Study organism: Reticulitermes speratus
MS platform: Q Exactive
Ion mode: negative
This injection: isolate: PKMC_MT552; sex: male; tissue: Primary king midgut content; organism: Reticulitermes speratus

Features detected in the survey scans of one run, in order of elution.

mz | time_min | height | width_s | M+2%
504.7786 | 58.65 | 2.9e4 | 55 | -
513.7916 | 58.65 | 2.5e4 | 88 | -
450.9635 | 58.65 | 2.1e4 | 21 | -
451.8684 | 58.65 | 2.0e4 | 14 | -
510.1861 | 58.65 | 2.0e4 | 19 | -
488.8268 | 58.65 | 1.9e4 | 52 | -
475.9462 | 58.65 | 1.8e4 | 40 | -
348.8954 | 58.65 | 1.6e4 | 24 | -
391.0318 | 58.65 | 1.4e4 | 17 | -
395.9268 | 58.69 | 2.9e4 | 33 | -
340.8541 | 58.69 | 2.9e4 | 64 | -
452.7897 | 58.69 | 2.4e4 | 40 | -
350.9460 | 58.69 | 2.2e4 | 52 | -
296.9977 | 58.69 | 2.1e4 | 84 | -
339.9158 | 58.69 | 2.0e4 | 46 | -
323.0011 | 58.69 | 1.5e4 | 19 | -
309.8949 | 58.73 | 4.3e4 | 40 | -
383.8805 | 58.73 | 3.7e4 | 154 | -
441.9304 | 58.73 | 3.6e4 | 57 | -
728.6964 | 58.73 | 3.5e4 | 88 | -
500.1756 | 58.73 | 3.0e4 | 55 | -
481.8374 | 58.73 | 2.7e4 | 122 | -
413.7910 | 58.73 | 2.0e4 | 69 | -
380.9574 | 58.73 | 2.0e4 | 36 | -
657.7160 | 58.77 | 3.7e4 | 88 | -
516.2400 | 58.77 | 2.0e4 | 19 | -
340.2029 | 58.77 | 1.8e4 | 29 | -
652.7250 | 58.77 | 1.5e4 | 28 | -
555.7425 | 58.77 | 1.5e4 | 12 | -
317.9652 | 58.81 | 4.3e4 | 292 | -
479.7414 | 58.81 | 4.1e4 | 100 | -
416.0259 | 58.81 | 3.0e4 | 128 | -
290.8538 | 58.81 | 2.8e4 | 52 | -
248.9217 | 58.81 | 2.2e4 | 156 | -
368.0225 | 58.81 | 1.6e4 | 22 | -
227.8939 | 58.85 | 3.8e4 | 199 | -
441.9737 | 58.85 | 2.5e4 | 48 | -
356.8304 | 58.85 | 2.1e4 | 107 | -
324.9646 | 58.85 | 2.1e4 | 50 | -
274.8901 | 58.85 | 1.6e4 | 41 | -
514.8355 | 58.89 | 3.8e4 | 145 | -
507.7969 | 58.89 | 3.4e4 | 59 | -
395.9421 | 58.89 | 2.3e4 | 168 | -
411.9528 | 58.89 | 2.3e4 | 114 | -
356.0592 | 58.89 | 1.8e4 | 31 | -
270.9626 | 58.89 | 1.7e4 | 28 | -
631.7642 | 58.89 | 1.6e4 | 22 | -
353.9385 | 58.89 | 1.6e4 | 57 | -
659.7152 | 58.89 | 1.6e4 | 21 | -
344.9452 | 58.89 | 1.5e4 | 14 | -
399.9268 | 58.92 | 3.0e4 | 53 | -
662.7120 | 58.92 | 2.7e4 | 124 | -
257.9189 | 58.92 | 1.5e4 | 24 | -
377.8444 | 58.96 | 2.6e4 | 69 | -
466.8642 | 58.96 | 2.4e4 | 62 | -
498.0307 | 58.96 | 2.2e4 | 36 | -
375.0273 | 58.96 | 1.7e4 | 21 | -
231.1234 | 58.96 | 1.6e4 | 16 | -
332.8829 | 58.96 | 1.5e4 | 19 | -
654.7199 | 59.00 | 3.8e4 | 65 | -
468.0147 | 59.00 | 2.6e4 | 60 | -
311.9730 | 59.00 | 2.5e4 | 46 | -
543.7120 | 59.00 | 2.3e4 | 60 | -
391.9845 | 59.00 | 2.0e4 | 50 | -
351.8674 | 59.00 | 1.7e4 | 43 | -
466.9764 | 59.00 | 1.5e4 | 17 | -
346.8638 | 59.00 | 1.5e4 | 22 | -
567.7936 | 59.09 | 2.7e4 | 50 | -
511.8396 | 59.09 | 2.5e4 | 24 | -
233.9464 | 59.09 | 2.0e4 | 34 | -
683.6993 | 59.13 | 2.0e4 | 40 | -
614.7145 | 59.16 | 2.9e4 | 48 | -
450.8669 | 59.16 | 2.9e4 | 100 | -
543.7991 | 59.16 | 2.6e4 | 132 | -
256.9394 | 59.16 | 2.6e4 | 124 | -
334.8636 | 59.16 | 2.0e4 | 22 | -
307.9346 | 59.16 | 1.4e4 | 38 | -
503.7817 | 59.20 | 3.7e4 | 86 | -
403.8484 | 59.20 | 3.5e4 | 60 | -
373.9790 | 59.20 | 2.5e4 | 19 | -
321.9076 | 59.20 | 2.4e4 | 95 | -
339.9157 | 59.20 | 2.1e4 | 22 | -
245.8559 | 59.20 | 1.9e4 | 55 | -
350.9291 | 59.20 | 1.8e4 | 41 | -
308.8579 | 59.20 | 1.7e4 | 19 | -
466.7917 | 59.20 | 1.7e4 | 17 | -
377.8612 | 59.20 | 1.6e4 | 31 | -
235.9174 | 59.20 | 1.5e4 | 48 | -
588.8544 | 59.24 | 3.6e4 | 100 | -
541.7855 | 59.24 | 3.4e4 | 81 | -
535.7721 | 59.24 | 3.3e4 | 168 | -
340.8582 | 59.24 | 2.1e4 | 19 | -
349.9030 | 59.28 | 3.0e4 | 19 | -
551.7467 | 59.33 | 3.5e4 | 38 | -
539.7869 | 59.33 | 3.4e4 | 117 | -
441.7855 | 59.33 | 3.0e4 | 84 | -
226.9625 | 59.33 | 2.2e4 | 119 | -
353.9267 | 59.33 | 2.2e4 | 175 | -
551.8204 | 59.37 | 3.2e4 | 86 | -
342.8544 | 59.37 | 3.1e4 | 22 | -
671.8115 | 59.37 | 3.1e4 | 34 | -
252.9965 | 59.37 | 2.8e4 | 292 | -
344.9453 | 59.37 | 2.0e4 | 15 | -
391.8702 | 59.37 | 1.8e4 | 26 | -
262.8582 | 59.37 | 1.7e4 | 15 | -
652.7228 | 59.37 | 1.5e4 | 24 | -
512.7925 | 59.41 | 4.3e4 | 12 | -
364.9099 | 59.41 | 3.7e4 | 86 | -
567.8906 | 59.41 | 3.1e4 | 72 | -
328.9565 | 59.41 | 2.9e4 | 29 | -
495.7899 | 59.41 | 2.7e4 | 10 | -
343.0096 | 59.41 | 2.1e4 | 34 | -
243.9528 | 59.41 | 1.7e4 | 34 | -
331.9786 | 59.45 | 3.8e4 | 84 | -
525.8433 | 59.45 | 3.1e4 | 79 | -
509.7965 | 59.45 | 3.1e4 | 103 | -
453.0039 | 59.45 | 2.3e4 | 10 | -
413.7906 | 59.45 | 1.5e4 | 19 | -
